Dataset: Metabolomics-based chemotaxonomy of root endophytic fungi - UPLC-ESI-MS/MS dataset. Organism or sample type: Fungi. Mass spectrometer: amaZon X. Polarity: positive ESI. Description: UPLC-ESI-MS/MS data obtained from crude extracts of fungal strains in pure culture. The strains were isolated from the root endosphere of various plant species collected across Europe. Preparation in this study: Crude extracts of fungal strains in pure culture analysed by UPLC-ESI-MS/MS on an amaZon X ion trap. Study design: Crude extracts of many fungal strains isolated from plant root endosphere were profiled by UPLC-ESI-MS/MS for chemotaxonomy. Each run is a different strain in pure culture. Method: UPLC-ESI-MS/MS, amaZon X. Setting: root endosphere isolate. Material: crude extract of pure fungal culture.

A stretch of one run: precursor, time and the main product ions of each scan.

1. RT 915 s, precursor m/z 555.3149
m/z:
189.1740 219.0939 251.1468 259.0851 264.2230 265.2272 274.2405 280.2224 281.2238 283.2829 291.2585 298.3157 299.3356 300.2080 309.0917 310.2317 326.2984 327.2335 328.2662 347.1710 351.8854 371.1832 449.1252 483.4068 493.3957 494.3655 507.5235 508.4065 509.2262 511.1950 518.4070 535.4567 536.4458 537.4877 538.4213 553.4271
I:
28 22 26 25 52 34 28 86 150 67 27 143 69 66 32 124 31 112 89 27 32 28 27 26 23 32 36 38 54 84 27 24 999 280 87 145

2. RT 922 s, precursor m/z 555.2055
m/z:
196.9072 264.1448 273.1780 280.2977 281.2610 282.1931 298.2896 299.2236 309.2586 310.2922 313.2513 327.2507 379.3360 383.2404 385.1947 408.0702 409.2052 433.3537 440.3036 441.2684 465.4540 466.1511 467.1741 469.3031 493.2478 495.5032 496.4597 511.2359 512.3248 535.4281 536.5280 537.1020 537.4570 537.7181 538.3945 553.3491
I:
59 107 61 264 176 57 353 193 67 333 82 399 63 67 64 100 71 67 74 72 107 89 184 70 84 66 62 218 78 59 999 100 403 76 65 84

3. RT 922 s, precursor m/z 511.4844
m/z:
171.0621 188.0655 199.0133 200.0220 218.0841 257.1184 258.0903 273.0131 283.1112 284.0858 303.1059 327.1022 329.1176 343.0861 348.7429 373.0216 378.9916 383.2225 385.4316 405.1895 410.2091 423.2166 427.8070 449.2513 464.2352 465.3298 467.2760 468.1256 469.0199 484.3342 492.3978 493.3028 494.2233 494.4529 495.3581 496.1256
I:
165 128 121 177 130 117 280 182 808 235 263 559 347 118 134 123 130 146 132 118 171 205 130 202 203 367 808 231 228 135 623 862 249 296 999 155

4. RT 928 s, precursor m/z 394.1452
m/z:
134.1066 171.1262 173.0817 199.0991 200.1148 211.0856 212.1360 213.0957 223.0882 225.0911 227.1517 239.1111 241.1934 249.1844 251.1635 252.1324 253.1182 265.1001 267.1734 268.1796 269.1830 270.1514 283.1749 291.2295 297.1953 309.1132 310.1640 322.2549 323.1952 335.2300 336.3186 375.3195 376.2918
I:
205 28 79 98 29 137 21 30 29 35 45 26 26 32 75 44 40 35 225 999 401 53 26 58 31 27 27 40 101 210 59 43 20

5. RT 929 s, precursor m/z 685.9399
m/z:
217.1470 295.0285 312.8970 370.1779 372.3343 379.0242 394.3031 396.1466 415.1784 418.0520 428.9979 444.2410 478.9912 505.2091 509.2418 516.2078 581.3969 585.4594 599.3310 600.0873 601.2662 611.4259 615.4280 617.3970 626.1514 637.6178 640.2719 643.2201 643.5413 647.5576 648.1204 651.3015 652.5522 667.0259 668.4236 683.4758
I:
259 124 199 91 389 337 570 154 155 102 372 174 169 367 226 111 445 678 394 251 56 104 532 369 273 222 126 814 125 380 215 101 76 592 306 999

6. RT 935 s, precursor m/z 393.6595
m/z:
169.0824 173.0617 199.0886 211.1525 215.0815 225.1939 227.1150 241.1913 249.1227 251.1446 253.1285 265.1476 267.1587 268.1313 269.1411 270.1212 279.0746 281.1291 283.1607 297.1294 309.1649 310.2176 323.2239 335.2460 336.2174 375.3513
I:
24 21 74 57 24 30 54 37 24 68 59 29 171 999 480 55 28 26 43 31 66 31 34 126 66 46

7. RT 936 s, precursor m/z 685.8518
m/z:
285.0842 303.1161 313.1467 337.1465 347.0221 348.0839 384.2086 391.0847 403.2720 405.1157 406.2400 422.3346 423.0853 429.2409 434.9797 453.8964 491.3028 509.3620 515.3971 528.2720 574.1775 598.2714 599.1157 600.2679 600.5660 601.2410 614.2424 615.5200 616.4236 625.4836 642.0443 665.3968 666.3649 667.3803 669.3519 683.3941
I:
219 33 468 220 523 261 175 297 431 409 171 364 474 655 46 402 254 952 593 520 247 448 999 805 327 342 164 108 73 698 261 557 223 149 960 764

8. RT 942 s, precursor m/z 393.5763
m/z:
171.1140 173.0607 195.1013 197.1974 199.1332 209.0851 211.1370 213.1726 223.1444 225.1594 227.1225 235.1268 241.1220 249.1076 251.1812 252.1698 253.1208 265.1570 267.1530 268.1359 269.1379 270.1355 283.2027 291.1179 305.1862 309.1470 323.1445 335.2449 336.3486 375.3176 377.2151
I:
50 21 24 22 75 29 104 28 20 50 40 22 33 54 42 23 33 50 251 999 398 52 54 32 30 67 25 158 42 48 22

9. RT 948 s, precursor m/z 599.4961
m/z:
259.0894 273.2076 315.1656 317.0461 349.1899 361.1606 371.2331 405.1732 415.1783 421.2702 433.2431 467.2585 471.3031 493.3101 494.3995 511.2391 514.2405 523.5474 534.3692 536.4238 537.2961 538.4651 539.5134 543.3813 552.4580 553.4585 554.4244 555.2117 579.8344 580.3887 580.6602 581.5778 582.4800 583.4366 583.8704 597.3066
I:
97 103 152 96 149 116 129 104 123 104 241 114 86 170 92 285 81 156 177 111 109 943 211 149 844 312 179 999 147 641 121 171 407 157 110 163

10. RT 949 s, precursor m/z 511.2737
m/z:
227.2014 254.0559 257.2690 270.0219 271.1328 272.1981 282.3105 283.1013 294.2094 301.1786 303.0299 303.2581 327.1110 327.2314 379.2065 382.1487 395.3703 397.2800 410.9281 423.1596 441.9763 449.2031 464.3269 465.3479 467.2282 468.3405 469.3034 476.2585 491.2224 492.2642 493.3800 494.1961 495.2119 495.3879 507.3149 509.2545
I:
109 373 191 114 108 149 748 788 210 164 146 122 482 129 125 130 154 142 108 111 140 173 128 483 999 212 140 109 126 272 254 181 251 163 279 128

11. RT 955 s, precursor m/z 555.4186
m/z:
182.1781 215.0678 222.0291 225.0842 239.1157 264.2094 280.2280 298.2527 299.2725 310.2217 313.1746 314.0842 326.2902 327.1692 327.8346 328.2173 331.3655 347.2138 352.0388 354.3344 371.1879 376.3033 405.1499 407.9720 421.2720 429.3624 449.1780 467.1473 483.4231 493.1960 509.3307 511.2205 536.4778 537.5322 538.2644 539.2400
I:
69 63 112 75 125 97 125 120 204 130 73 66 100 226 86 73 61 76 148 114 102 63 85 290 70 67 122 279 68 116 64 536 999 479 100 109

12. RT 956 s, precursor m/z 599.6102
m/z:
259.0307 277.1556 282.2589 349.1649 356.1193 364.2456 371.2450 376.2848 381.2406 399.3116 449.1752 459.3546 467.2259 471.2543 492.4497 493.1233 511.3129 537.2418 538.4405 545.4020 552.4127 553.2612 553.6013 554.3881 555.2589 579.4219 580.4198 580.9482 581.3718 582.0906 582.5450 583.4274 595.2778 595.4299 597.3287 597.5045
I:
80 60 76 855 59 174 92 58 66 79 66 160 88 56 60 77 194 91 144 90 161 119 118 94 532 66 999 72 427 105 266 107 251 93 215 67

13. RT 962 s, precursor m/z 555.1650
m/z:
196.1156 222.0845 223.0843 263.0854 264.1772 267.0844 273.1205 280.1351 281.0377 281.2827 283.3496 298.3440 299.2162 309.1396 310.3805 311.2720 313.1487 314.1020 315.1124 324.0844 327.2018 351.9608 370.9497 467.1962 468.2195 499.3395 509.3538 511.2362 519.4904 535.3695 536.4550 537.2419 537.4148 537.6434 539.4353 553.2386
I:
42 74 66 53 45 60 45 84 56 77 66 95 97 61 157 45 999 291 103 43 151 43 49 60 66 99 62 226 44 106 412 84 113 61 46 76

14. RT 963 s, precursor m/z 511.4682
m/z:
155.1755 256.2346 256.9811 270.0532 282.2064 283.1517 284.1945 297.9908 300.2424 303.0718 325.1998 327.1259 328.1337 335.1565 340.1786 343.0653 355.1209 368.1156 369.1279 382.2782 395.2634 405.2013 441.2407 449.3206 452.4540 455.1395 465.2261 467.1694 467.3617 470.1560 474.5533 477.2661 492.4471 493.2830 494.4734 495.3055
I:
248 345 231 161 187 999 408 172 225 831 260 745 390 199 207 199 206 233 415 172 361 206 248 243 200 163 319 754 411 219 195 173 299 759 199 406

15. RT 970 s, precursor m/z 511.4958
m/z:
172.0430 201.0344 214.8592 256.1570 258.1220 259.0743 283.1305 284.2000 303.2094 327.0507 327.2698 340.0844 343.0036 359.2094 372.1958 379.1684 387.1508 397.1906 413.2361 438.4251 444.1545 449.1583 452.3896 463.3543 465.3547 466.4293 467.2092 467.3550 468.2675 479.7095 490.1467 491.4299 492.4829 492.9029 493.3470 495.2094
I:
194 212 163 258 999 296 779 199 151 217 383 167 175 132 288 171 314 246 166 184 192 411 195 193 178 151 947 168 202 184 138 180 186 219 277 729

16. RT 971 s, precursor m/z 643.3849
m/z:
223.0218 261.0772 265.8990 271.1469 332.7094 345.2002 367.0855 371.1705 372.2043 377.1781 415.2090 427.1680 428.1843 429.2286 430.1512 467.1951 469.2990 473.1662 474.1780 475.1412 476.2253 493.1973 509.4096 511.1906 511.3960 555.3025 556.1787 557.1821 581.2402 599.2933 603.2407 609.3970 623.2538 625.4075 626.4808 641.3625
I:
90 180 99 94 85 97 84 324 143 87 161 337 133 155 120 343 103 999 473 812 100 98 115 118 112 319 108 83 104 659 142 81 103 354 235 483

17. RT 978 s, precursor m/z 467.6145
m/z:
160.9818 163.0294 171.0495 177.0588 209.0530 226.1258 227.0979 239.1153 240.1036 259.0950 283.1375 286.3281 295.1201 311.0252 312.0941 317.1210 337.1624 340.0842 349.1896 355.0346 356.0909 366.1900 376.1794 385.2092 408.7096 421.1674 421.4611 423.1567 424.1744 431.8968 432.2649 449.3465 450.3090 450.9439 451.3393 465.4479
I:
201 197 163 338 185 239 160 746 255 556 999 171 374 245 227 155 163 190 147 359 251 258 321 242 189 253 226 508 168 155 422 674 256 218 526 203

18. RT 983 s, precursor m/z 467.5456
m/z:
159.0550 168.2016 177.0954 198.9073 227.0624 229.1354 239.1197 240.1474 243.2172 259.0659 269.2406 271.8975 283.0804 284.1663 311.0928 337.0881 351.1026 355.0869 377.2342 378.3382 379.1255 384.2201 407.1192 409.3382 415.3200 421.2704 422.3250 423.1372 439.1978 444.3389 448.3102 449.0347 449.4450 450.3013 451.1291 451.3292
I:
101 117 129 118 92 160 999 235 114 264 109 120 428 204 134 343 103 256 113 219 147 123 97 152 219 586 130 174 158 92 228 93 361 225 460 343

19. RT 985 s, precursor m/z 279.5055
m/z:
106.0844 107.0685 109.1376 115.1210 119.0952 121.1367 122.1587 123.0524 131.1352 135.0557 137.0536 138.1036 145.1029 149.0793 149.9803 159.0500 161.1600 163.1156 167.0241 169.0739 171.0180 173.0595 175.0877 177.0551 179.0942 181.0502 187.1272 191.1150 192.0843 205.0773 207.0442 208.1022 209.0615 233.0080 260.1467 264.0645
I:
69 47 124 79 105 259 60 59 57 258 119 41 162 370 67 96 61 116 104 163 37 146 53 256 56 247 56 130 67 57 50 999 487 38 39 181

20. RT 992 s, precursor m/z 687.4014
m/z:
197.0847 225.1470 380.3111 405.2303 415.1711 429.0289 430.0948 431.0012 449.2992 454.2375 493.2585 511.1950 515.3724 529.3076 538.2095 555.1631 556.1472 559.2081 575.5657 597.5296 599.1208 600.2324 601.1867 602.4165 625.2225 626.4036 640.3709 643.2681 644.3286 650.4394 653.5361 668.2786 669.3002 669.4822 677.2726 685.3845
I:
69 98 76 189 77 69 100 75 68 64 72 88 65 67 67 139 65 59 71 79 135 999 258 65 114 211 86 696 116 75 84 111 143 146 94 248

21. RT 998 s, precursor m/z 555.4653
m/z:
191.9905 226.8969 259.1573 281.1591 287.0843 298.1680 299.1060 310.1879 312.2092 327.2326 347.1412 362.1646 365.3969 371.0593 371.2435 372.7403 375.0246 379.1715 389.2406 408.0464 409.0357 412.6784 423.1865 461.4852 467.1741 508.6780 511.1913 512.3233 518.5219 533.1469 536.3796 536.5176 537.1061 537.4563 538.7330 539.1383
I:
160 203 198 633 183 278 281 240 164 651 365 254 179 211 544 191 245 193 184 999 340 162 220 323 405 163 745 461 282 179 754 185 141 771 263 140

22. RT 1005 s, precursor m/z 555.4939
m/z:
281.0472 281.3333 282.2411 284.1468 298.1359 299.2463 310.1807 313.0720 326.1852 327.1129 329.2409 331.0226 371.1841 407.9777 424.2094 449.2729 467.2132 468.1920 469.3015 483.2558 492.3840 497.2991 509.2096 509.6822 511.1779 511.4293 513.3287 535.4858 536.4739 537.3223 537.6566 538.4825 539.1926 539.4630 546.7119 553.2511
I:
125 196 199 114 104 242 126 123 140 280 145 104 379 415 124 180 150 113 182 143 138 194 142 112 669 105 113 186 999 537 265 120 213 179 256 292

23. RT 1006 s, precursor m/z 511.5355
m/z:
241.0654 248.2718 254.2406 256.1965 257.2618 278.1155 283.1500 284.0790 303.1828 311.2428 327.0822 328.0774 339.0219 343.1385 344.0842 371.2322 381.1301 385.0846 405.1952 423.2112 424.2015 425.7986 445.0873 449.1797 451.1747 465.2632 467.2847 468.2371 471.7728 492.3417 493.3546 494.1638 495.2400 495.4120 507.3023 508.3832
I:
116 97 70 185 126 80 999 161 74 150 378 110 76 101 110 165 124 71 76 92 91 110 86 187 257 82 784 122 75 145 519 152 235 246 458 78

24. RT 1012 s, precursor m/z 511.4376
m/z:
171.0001 215.0645 257.9915 259.0312 283.1725 284.2073 288.0848 302.9648 303.1554 327.1830 328.2427 342.2120 343.1083 355.2407 357.2093 369.2623 373.0921 377.2722 380.3352 381.2405 405.1997 423.1702 441.2480 454.3030 464.2422 465.4001 466.0558 466.2662 467.2034 469.1155 470.1600 492.3520 493.0692 493.3557 495.3560 496.3574
I:
112 232 161 126 483 98 152 256 210 627 175 131 159 97 103 102 142 146 113 101 368 202 122 147 234 269 96 190 999 108 177 260 244 106 729 103

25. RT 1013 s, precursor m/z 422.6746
m/z:
134.1333 135.0801 148.1118 162.0987 296.1865 322.1732 323.2537 336.2646 337.2488 338.2930 350.2786 351.2975 352.2088 364.2583 377.1377 378.2764
I:
176 24 123 28 28 77 45 999 270 48 70 77 24 43 28 23

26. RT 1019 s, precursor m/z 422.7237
m/z:
134.1353 148.0508 162.0914 195.1066 296.2255 322.2208 336.2292 337.1920 338.2658 350.2968 351.2438 364.3109
I:
77 147 22 29 29 96 999 231 31 116 66 40

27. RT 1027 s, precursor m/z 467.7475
m/z:
133.0405 135.1204 163.1606 177.1898 195.0715 201.1949 231.1897 239.0743 258.8577 259.0439 283.1562 336.1780 337.1304 338.1840 339.2684 355.0538 358.7405 360.2263 361.1765 362.0834 396.2431 396.8050 408.2472 409.3348 420.8710 421.2377 422.3805 423.1845 425.2555 426.2484 445.2287 448.3701 449.3442 450.3065 450.8943 451.2240
I:
189 161 262 214 147 164 155 990 191 368 704 241 204 196 192 435 185 201 173 151 202 142 215 263 171 462 146 792 191 141 201 230 529 418 142 999

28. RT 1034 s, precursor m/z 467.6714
m/z:
133.0078 135.1478 149.0807 173.0973 185.0079 187.1010 198.8692 208.0531 239.0666 243.1454 259.1104 283.0865 285.1783 298.1993 310.9821 316.9746 327.1865 328.2435 335.3001 346.2222 355.0246 363.1779 366.1943 383.3672 384.6782 399.7109 407.3592 421.3216 422.2852 423.1397 439.6790 445.3356 449.2933 450.3213 451.1818 458.2094
I:
152 225 194 222 167 142 381 159 404 336 583 722 211 150 184 151 235 173 178 208 284 155 214 231 182 256 380 999 237 753 137 176 352 346 572 215

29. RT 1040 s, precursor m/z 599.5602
m/z:
257.1779 261.1461 274.2720 301.2018 309.1920 317.1534 318.1323 323.7128 330.9694 339.0555 347.1148 379.1447 389.2077 391.0109 423.1439 425.2094 432.2407 451.3386 464.2405 465.0692 493.1111 494.2099 509.1469 511.2541 512.2120 531.1481 537.2142 542.3657 555.2238 556.2642 562.6467 564.5129 565.4594 580.3428 581.4484 582.7727
I:
31 26 32 56 38 999 206 35 27 48 58 40 30 85 56 38 42 36 32 36 26 43 30 83 32 55 193 39 368 59 31 37 30 28 78 41

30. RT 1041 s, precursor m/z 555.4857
m/z:
189.1157 244.2631 264.3016 270.0963 282.1826 298.1987 299.2935 300.3245 304.9595 310.2393 317.1176 327.0988 327.2497 328.1943 347.1969 351.9605 353.1781 371.1411 407.9988 409.0363 423.1470 467.1023 493.2604 509.4158 511.2091 512.2121 512.4005 513.3558 535.4728 536.4810 537.3744 537.7070 538.2113 539.2946 551.4147 553.3514
I:
142 158 92 243 128 188 142 96 128 270 96 131 123 246 234 187 101 156 559 253 131 139 160 318 999 263 101 111 218 998 369 92 93 289 122 183

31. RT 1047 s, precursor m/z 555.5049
m/z:
172.1155 215.0441 219.1781 220.8037 222.0515 259.1745 270.7093 271.0565 283.2407 303.0922 310.2700 327.1475 347.1037 351.9838 367.0775 371.0377 372.2405 390.3030 406.0238 408.0141 409.0870 423.1033 449.2345 467.1655 481.5778 483.1541 493.2106 511.2116 512.2314 521.3780 535.3784 536.4241 537.1258 537.4557 538.4862 546.3655
I:
85 80 107 118 183 116 80 83 166 99 204 318 139 289 87 101 121 87 85 478 164 89 184 166 104 123 428 999 349 96 180 688 120 596 223 106

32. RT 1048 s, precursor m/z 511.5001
m/z:
175.1155 177.1321 219.1637 228.1467 256.1088 259.0667 273.0850 283.1249 301.3011 303.0859 317.0089 327.1469 334.2095 343.1455 347.1472 359.1474 361.3524 365.2407 377.3843 379.1977 393.3658 401.2016 419.4296 449.2310 450.2587 455.3795 465.3679 467.2401 468.3806 492.3360 493.4318 494.2414 495.2783 507.2715 508.3400 509.4834
I:
147 171 284 261 139 130 194 572 113 142 113 999 130 146 153 195 134 110 143 163 129 144 113 352 156 109 219 620 191 131 204 226 601 965 327 137

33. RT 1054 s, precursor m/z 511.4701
m/z:
215.1147 239.0516 256.2610 258.1714 259.0039 283.1641 284.2242 290.0217 327.0945 327.3030 333.2734 341.2413 343.2363 344.1470 345.6779 361.1487 384.0723 397.2302 419.2422 423.1429 424.2300 439.2894 449.2883 450.1856 453.2106 455.2425 466.1487 467.2023 468.0241 479.9939 481.5844 491.4847 492.2214 493.3942 494.3164 495.4073
I:
170 180 175 178 218 705 138 170 186 144 132 162 190 127 245 170 260 156 288 226 411 148 169 173 160 123 125 999 154 189 169 172 493 255 226 631

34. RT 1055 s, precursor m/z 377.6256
m/z:
157.0947 183.0696 185.1084 195.0879 197.1411 199.1267 209.1450 211.1639 213.1378 223.1508 225.1532 227.2568 237.1788 239.1194 241.1603 251.1486 252.1287 253.1349 254.1340 265.0984 269.2124 279.1638 283.2086 284.1445 291.1763 293.1623 294.1562 295.2390 297.2108 298.1954 307.1632 309.1992 311.1990 312.3027 321.2598 335.2517
I:
96 124 87 79 92 93 45 131 81 60 52 88 107 53 47 394 184 370 100 70 94 51 196 41 59 999 275 37 183 50 264 52 111 37 64 48

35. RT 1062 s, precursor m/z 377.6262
m/z:
152.0433 157.0214 159.1260 171.1079 183.1057 187.1662 195.0580 197.1146 198.1127 199.1078 209.0632 223.0884 227.1549 237.0928 241.1761 249.0854 250.1136 251.1099 252.1699 253.0122 253.2759 255.0603 265.1089 269.3296 270.1367 279.1349 283.2103 293.1960 294.2410 296.3322 297.2234 305.1413 307.2123 311.2599 340.2407 359.0961
I:
43 101 87 71 40 60 48 60 43 69 40 56 61 67 116 49 77 349 60 64 81 60 52 62 45 85 107 999 106 54 92 49 373 56 69 56

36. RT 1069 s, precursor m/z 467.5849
m/z:
217.1467 265.2593 279.1157 283.1475 285.1965 300.2043 311.0440 328.1549 335.1107 337.1630 337.6819 338.1779 339.1849 344.2459 354.9478 359.0549 378.2063 385.2195 405.1903 419.2339 420.9713 421.3524 424.1123 427.1123 432.2719 443.0482 445.2517 446.3499 447.2002 447.6503 450.5439 451.3618 462.2033 464.2874 464.9481 465.3668
I:
201 228 383 327 348 325 233 277 234 805 748 824 787 228 316 245 329 323 330 335 245 366 211 247 300 243 999 351 291 232 271 574 200 493 284 511

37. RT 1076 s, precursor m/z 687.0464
m/z:
196.1089 268.8949 269.9225 355.0021 355.9586 356.1089 357.0184 359.6817 361.7958 362.4055 429.0256 430.0295 430.9981 431.9735 496.1158 519.3350 537.2148 589.4182 599.1654 600.1719 626.3395 638.1472 640.8344 643.2049 643.4213 654.4097 664.5550 668.2526 668.5161 669.1517 676.3662 677.7407 678.3619 682.8191 684.5628 685.3033
I:
34 41 35 141 151 35 122 39 37 34 809 999 668 147 37 42 41 53 73 66 35 37 34 96 48 38 36 57 54 37 58 50 50 61 36 40

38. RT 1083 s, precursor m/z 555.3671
m/z:
176.9645 283.1276 298.0605 310.1762 370.9903 371.1955 402.2720 405.1638 421.2327 442.2936 449.2104 456.2377 467.2181 469.6596 493.2114 507.3522 509.0540 511.2016 512.1714 513.2429 522.9284 523.8667 525.4668 528.4632 530.4547 533.1598 534.7723 535.7719 536.5055 537.4474 539.3333 543.0847 545.5536 552.6665 553.0347 553.2405
I:
102 119 175 191 236 101 119 112 104 165 195 163 144 148 199 147 151 397 145 160 139 108 110 122 122 179 132 119 999 556 107 172 103 204 117 149

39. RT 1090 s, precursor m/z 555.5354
m/z:
222.0668 235.0642 310.2897 347.2646 389.1465 397.2094 421.2105 425.1913 433.2407 440.4640 455.2432 457.2000 457.6736 475.2232 495.9906 506.8040 508.6983 509.3342 509.6234 511.2256 512.2531 512.6264 514.9321 522.5851 530.3311 531.0385 533.2244 533.9070 534.5161 535.8191 536.4774 536.6396 537.3945 537.5800 538.4081 552.6007
I:
223 188 426 173 159 170 192 159 206 180 156 247 151 190 160 166 173 156 154 317 162 187 195 157 173 192 469 194 224 234 999 246 728 392 301 241

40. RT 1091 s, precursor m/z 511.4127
m/z:
146.0218 299.9281 327.1145 337.1089 345.1417 371.0740 372.2408 375.6779 377.1474 413.3935 420.2628 423.2150 430.3367 431.9833 448.3958 453.1743 462.6788 463.7759 468.2094 470.0876 473.9955 480.0219 482.6651 484.7236 488.0587 488.6734 489.1131 489.7672 492.1773 493.0572 493.3370 494.2525 495.3536 502.5615 506.3675 507.7419
I:
266 455 445 380 378 607 294 293 284 999 706 488 356 312 664 296 285 316 352 701 390 292 458 437 289 659 446 326 569 289 725 478 266 454 295 265
